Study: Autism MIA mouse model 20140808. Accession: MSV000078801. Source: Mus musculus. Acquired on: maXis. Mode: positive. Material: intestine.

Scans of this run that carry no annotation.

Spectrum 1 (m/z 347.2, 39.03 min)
Dominant (> 50 %):
347.2
Major (15–50 %):
64.7 65.9 106.5 145.6 222.6 244.9 269.2 277.2 331.1 345.2
Minor (4–15 %):
121.0 289.2 321.0

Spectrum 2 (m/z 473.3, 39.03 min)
Dominant (> 50 %):
473.3
Major (15–50 %):
156.1 159.0 211.1 269.0 337.2 402.3 404.2 420.2 427.3 453.2 457.4 470.3 471.3

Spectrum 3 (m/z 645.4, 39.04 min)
Dominant (> 50 %):
645.4
Major (15–50 %):
262.3 338.3 359.2 469.4 506.5 549.8 600.6 641.5 641.5 642.4 643.4 643.5 645.6

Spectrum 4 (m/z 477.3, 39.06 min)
Dominant (> 50 %):
477.3
Major (15–50 %):
86.1 137.0 174.0 343.2 377.3 403.4 407.3 474.3 474.7 475.3 475.4 475.4 475.8

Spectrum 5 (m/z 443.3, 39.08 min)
Dominant (> 50 %):
376.3 441.3 443.3 443.3
Major (15–50 %):
158.2 197.0 300.2 309.2 346.2 385.3 400.0 420.9 441.3 441.4

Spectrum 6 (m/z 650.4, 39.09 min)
Dominant (> 50 %):
184.1 347.2 348.2 647.4 650.4
Major (15–50 %):
185.1 216.1 220.2 266.3 446.0 488.3 511.4 529.7 648.5

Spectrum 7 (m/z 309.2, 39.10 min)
Dominant (> 50 %):
309.2
Major (15–50 %):
137.0 155.8 157.0 206.1 232.7 307.3 307.3 309.1
Minor (4–15 %):
126.0 149.0 162.0 212.1 307.2

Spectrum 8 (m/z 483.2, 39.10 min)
Dominant (> 50 %):
347.2 481.3 481.3 481.4
Major (15–50 %):
116.1 173.0 315.1 318.9 346.2 347.2 483.2 483.3 483.4 483.4

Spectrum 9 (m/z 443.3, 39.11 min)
Dominant (> 50 %):
385.3 441.3 443.3
Major (15–50 %):
130.1 242.9 328.4 373.3 376.3 377.3 405.1 416.5 436.9 441.4 443.2

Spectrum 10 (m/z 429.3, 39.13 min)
Dominant (> 50 %):
227.0 429.3
Major (15–50 %):
165.0 165.1 166.1 199.1 212.0 237.1 273.2 301.1 343.2 386.3 408.4 427.3

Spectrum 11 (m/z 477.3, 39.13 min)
Dominant (> 50 %):
477.3
Major (15–50 %):
107.0 122.1 137.0 168.0 239.1 378.2 463.3 473.8 474.3 475.3 475.4 475.8 477.4

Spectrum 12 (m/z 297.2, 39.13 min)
Dominant (> 50 %):
297.2
Major (15–50 %):
123.1 123.4 139.1 143.1 159.0 169.2 174.0 227.0 232.0 251.2 295.1 295.3 297.1

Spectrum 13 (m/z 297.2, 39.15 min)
Dominant (> 50 %):
297.2
Major (15–50 %):
55.0 60.8 153.2 181.1 199.1 209.0 224.1 226.9 228.0 263.9 295.1 297.1 297.2

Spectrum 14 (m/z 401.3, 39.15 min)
Dominant (> 50 %):
398.3 399.3 401.3
Major (15–50 %):
59.3 82.6 266.0 267.1 289.2 299.2 315.1 331.2 398.4 399.2 401.3

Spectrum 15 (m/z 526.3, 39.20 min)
Dominant (> 50 %):
526.3
Major (15–50 %):
184.1 240.9 247.2 268.3 317.1 349.2 352.3 377.3 428.3 471.3 479.3 524.2 524.6

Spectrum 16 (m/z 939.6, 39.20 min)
Dominant (> 50 %):
226.9 939.6
Major (15–50 %):
159.0 597.6 627.7 665.0 672.6 728.7 780.9 886.0 891.6 893.6 893.6 934.6

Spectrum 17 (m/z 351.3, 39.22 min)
Dominant (> 50 %):
335.3 351.3
Major (15–50 %):
107.1 127.0 152.0 165.1 229.3 251.3 262.1 291.1 313.3 313.3 341.6 349.2

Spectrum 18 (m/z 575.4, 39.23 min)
Dominant (> 50 %):
573.4 575.4
Major (15–50 %):
148.0 185.1 227.0 289.1 449.2 510.3 553.3 553.7 554.4 573.3 573.3 575.3

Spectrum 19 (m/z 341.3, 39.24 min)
Dominant (> 50 %):
341.3
Major (15–50 %):
77.5 135.0 200.0 314.1 318.1 323.3 324.4 326.2 327.2 339.2 339.2 339.3 339.4

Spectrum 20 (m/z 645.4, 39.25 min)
Dominant (> 50 %):
645.4
Major (15–50 %):
121.0 137.0 210.2 258.1 294.9 362.9 391.3 553.4 614.3 638.3 642.4 642.5 643.4

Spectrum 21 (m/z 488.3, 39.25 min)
Dominant (> 50 %):
488.3
Major (15–50 %):
142.0 146.0 159.0 177.0 233.5 240.9 301.4 427.3 469.3 485.1 485.3 485.4 488.4

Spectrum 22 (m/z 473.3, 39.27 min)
Dominant (> 50 %):
473.3
Major (15–50 %):
271.0 471.3 471.3 473.1
Minor (4–15 %):
121.0 167.9 201.0 235.1 271.0 318.9 363.9 442.6 471.1

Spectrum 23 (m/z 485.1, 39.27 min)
Dominant (> 50 %):
485.1
Major (15–50 %):
90.9 160.0 165.3 281.0 298.7 342.3 351.3 427.3 445.3 482.3 482.8 485.3 485.4

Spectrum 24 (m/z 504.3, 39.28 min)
Dominant (> 50 %):
501.3 504.3
Major (15–50 %):
113.1 195.0 210.1 216.1 244.3 434.4 437.3 461.3 462.9 501.8 502.4 502.4

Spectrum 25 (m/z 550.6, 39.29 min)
Dominant (> 50 %):
548.8 550.6
Major (15–50 %):
125.0 130.2 146.1 184.1 280.9 298.4 485.1 547.3 547.3 547.4 548.3 550.3

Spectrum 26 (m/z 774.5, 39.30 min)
Dominant (> 50 %):
226.9 774.5
Major (15–50 %):
105.3 131.1 151.1 177.0 364.9 422.3 445.3 540.3 629.6 642.5 733.6 774.6

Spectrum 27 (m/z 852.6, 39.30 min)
Dominant (> 50 %):
87.9 184.1 271.1 320.1 362.9 482.3 601.5 679.6 784.6 788.5 790.5 808.0 852.6 852.6

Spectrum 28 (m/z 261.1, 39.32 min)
Dominant (> 50 %):
179.0 261.1
Major (15–50 %):
57.3 110.5 179.0 181.0 217.1 233.2 236.9 241.8 245.1 246.2 248.1 261.2

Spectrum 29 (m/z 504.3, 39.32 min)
Dominant (> 50 %):
504.3
Major (15–50 %):
163.0 227.0 301.2 325.0 357.3 371.2 437.2 466.1 471.3 488.2 501.3 502.3 502.5

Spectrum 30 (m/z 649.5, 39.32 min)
Dominant (> 50 %):
647.4 649.4
Major (15–50 %):
48.5 119.0 135.0 159.0 282.1 362.9 370.6 392.3 396.2 398.8 452.2 522.3

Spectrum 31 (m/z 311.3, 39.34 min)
Dominant (> 50 %):
309.1 309.2 311.3
Major (15–50 %):
122.0 151.2 156.1 163.0 237.1 267.1 283.7 291.3 309.2 311.1 311.2

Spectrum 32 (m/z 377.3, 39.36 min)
Dominant (> 50 %):
377.3 377.3
Major (15–50 %):
76.4 82.3 111.1 147.1 153.1 190.1 227.0 243.1 287.2 350.9 374.3 377.2

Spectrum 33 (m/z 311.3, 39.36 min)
Dominant (> 50 %):
309.1 311.3
Major (15–50 %):
54.1 161.1 167.0 226.1 274.3 275.3 277.7 293.0 309.2 309.2 309.2 311.3

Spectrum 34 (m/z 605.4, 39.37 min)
Dominant (> 50 %):
605.4
Major (15–50 %):
75.5 198.0 217.7 227.0 264.1 439.3 536.2 564.8 570.3 602.4 602.4 603.4 603.4

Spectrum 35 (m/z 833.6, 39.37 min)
Dominant (> 50 %):
99.1 184.1 227.0 651.6 654.6 833.6
Major (15–50 %):
156.1 269.0 339.2 441.2 464.8 498.9 789.7 831.7

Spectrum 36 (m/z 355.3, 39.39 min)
Dominant (> 50 %):
355.3
Major (15–50 %):
109.9 113.1 141.1 147.1 161.1 174.5 219.1 247.2 288.1 313.3 331.3 337.3 353.2

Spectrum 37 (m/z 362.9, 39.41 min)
Dominant (> 50 %):
226.9
Major (15–50 %):
91.0 159.0 256.1 363.2 363.3
Minor (4–15 %):
63.7 151.0 251.1 265.1 284.3 296.2 361.2 363.2

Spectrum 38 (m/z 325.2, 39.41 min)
Dominant (> 50 %):
325.2
Major (15–50 %):
266.0 325.1
Minor (4–15 %):
256.1 291.3 323.1 325.2
Trace (≤ 4 %):
95.6 190.3 236.5

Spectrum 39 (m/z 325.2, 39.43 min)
Dominant (> 50 %):
325.2
Major (15–50 %):
160.6 191.2 230.6 323.1 325.2
Minor (4–15 %):
193.1 212.4 217.0 234.8 278.0 288.9 295.2 325.0

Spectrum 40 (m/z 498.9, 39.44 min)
Dominant (> 50 %):
227.0 362.9 496.3 497.3 499.3
Major (15–50 %):
48.7 109.9 111.8 159.0 165.1 377.1 396.2 475.4 497.4

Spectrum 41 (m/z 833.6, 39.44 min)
Dominant (> 50 %):
227.0
Major (15–50 %):
184.1 257.1 314.2 341.9 365.9 498.9 627.3 797.0 798.1 810.6 830.0 830.6 833.6

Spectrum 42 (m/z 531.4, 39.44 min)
Dominant (> 50 %):
531.4 531.4 531.5
Major (15–50 %):
121.0 205.7 227.0 326.5 389.9 391.9 394.3 499.3 529.4 531.2 531.4

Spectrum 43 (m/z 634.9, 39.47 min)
Dominant (> 50 %):
362.9 430.9 632.4
Major (15–50 %):
49.3 227.0 237.8 239.2 262.2 283.2 345.7 498.9 599.9 631.4 633.1

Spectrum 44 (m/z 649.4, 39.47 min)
Dominant (> 50 %):
311.3 647.5 649.4
Major (15–50 %):
203.1 227.0 272.1 308.9 312.1 406.0 495.2 645.4 647.4 647.6 649.6

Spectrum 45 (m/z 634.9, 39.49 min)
Dominant (> 50 %):
226.9 362.9
Major (15–50 %):
229.0 248.2 408.5 430.9 498.9 498.9 500.9 588.8 599.4 631.3 631.5 632.4

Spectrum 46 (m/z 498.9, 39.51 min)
Dominant (> 50 %):
227.0 497.4 499.3
Major (15–50 %):
54.7 353.2 457.2 468.8 496.3 496.6 497.3 497.3 498.8 499.2 499.2

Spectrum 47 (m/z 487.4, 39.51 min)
Dominant (> 50 %):
487.4
Major (15–50 %):
216.9 288.7 333.1 343.3 354.3 398.9 427.3 440.8 471.4 484.4 485.1 487.3 487.4

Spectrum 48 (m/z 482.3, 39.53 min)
Dominant (> 50 %):
482.3
Major (15–50 %):
175.0 211.0 266.0 299.0 342.3 373.2 386.2 405.9 439.2 445.4 477.5 480.3 482.3

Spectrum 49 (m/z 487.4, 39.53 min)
Dominant (> 50 %):
485.1 487.4
Major (15–50 %):
150.1 225.2 326.3 427.3 445.3 445.3 446.2 447.3 450.3 485.4 487.4 487.5

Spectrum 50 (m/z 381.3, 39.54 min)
Dominant (> 50 %):
95.1 150.5 192.5 221.2 227.0 229.2 242.5 264.3 299.2 311.2 363.3 366.1 381.2 381.3

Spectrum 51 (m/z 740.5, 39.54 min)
Dominant (> 50 %):
603.5 603.6 740.5
Major (15–50 %):
121.1 223.2 227.0 239.2 415.3 469.9 602.4 650.4 668.5 668.9 737.9

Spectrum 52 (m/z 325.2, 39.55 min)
Dominant (> 50 %):
325.2
Major (15–50 %):
163.9 323.2 325.3
Minor (4–15 %):
133.0 159.0 169.1 201.1 239.8 270.6 276.3 285.0 285.2 323.1

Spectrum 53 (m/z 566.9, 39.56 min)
Dominant (> 50 %):
159.0 227.0 362.9 430.9
Major (15–50 %):
115.1 184.1 295.0 323.2 363.9 522.3 562.9 564.6 565.3 565.4

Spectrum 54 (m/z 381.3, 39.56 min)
Dominant (> 50 %):
150.1 152.1 164.1 177.0 243.9 264.3 290.1 311.3 311.9 343.2 352.3 381.3 381.3
Major (15–50 %):
250.2

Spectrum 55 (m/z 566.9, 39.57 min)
Dominant (> 50 %):
159.0 184.1 227.0 362.9 564.0
Major (15–50 %):
59.1 127.0 149.1 165.1 323.2 430.9 532.4 564.7 565.4

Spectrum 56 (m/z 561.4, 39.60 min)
Dominant (> 50 %):
561.4
Major (15–50 %):
104.1 188.1 191.1 211.0 365.3 375.2 413.3 495.4 526.3 538.7 559.1 559.4 559.6

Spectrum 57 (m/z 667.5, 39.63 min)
Dominant (> 50 %):
665.4 667.5
Major (15–50 %):
130.0 204.1 238.3 311.3 349.2 426.4 449.4 647.9 663.6 664.9 665.4 667.6

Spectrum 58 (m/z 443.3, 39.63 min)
Dominant (> 50 %):
443.3 443.5
Major (15–50 %):
75.9 196.9 206.5 252.1 269.8 315.2 325.0 375.2 375.3 377.3 441.2 441.3

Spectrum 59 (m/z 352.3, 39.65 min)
Dominant (> 50 %):
331.3 335.3 336.3 352.3
Major (15–50 %):
68.6 89.3 123.1 159.0 169.1 173.1 201.2 216.6 265.2 350.3

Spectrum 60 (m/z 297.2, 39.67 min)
Dominant (> 50 %):
297.2
Major (15–50 %):
159.0 187.9 227.0 275.2 297.2
Minor (4–15 %):
163.0 231.1 236.0 245.0 297.0 297.1 297.3 297.5
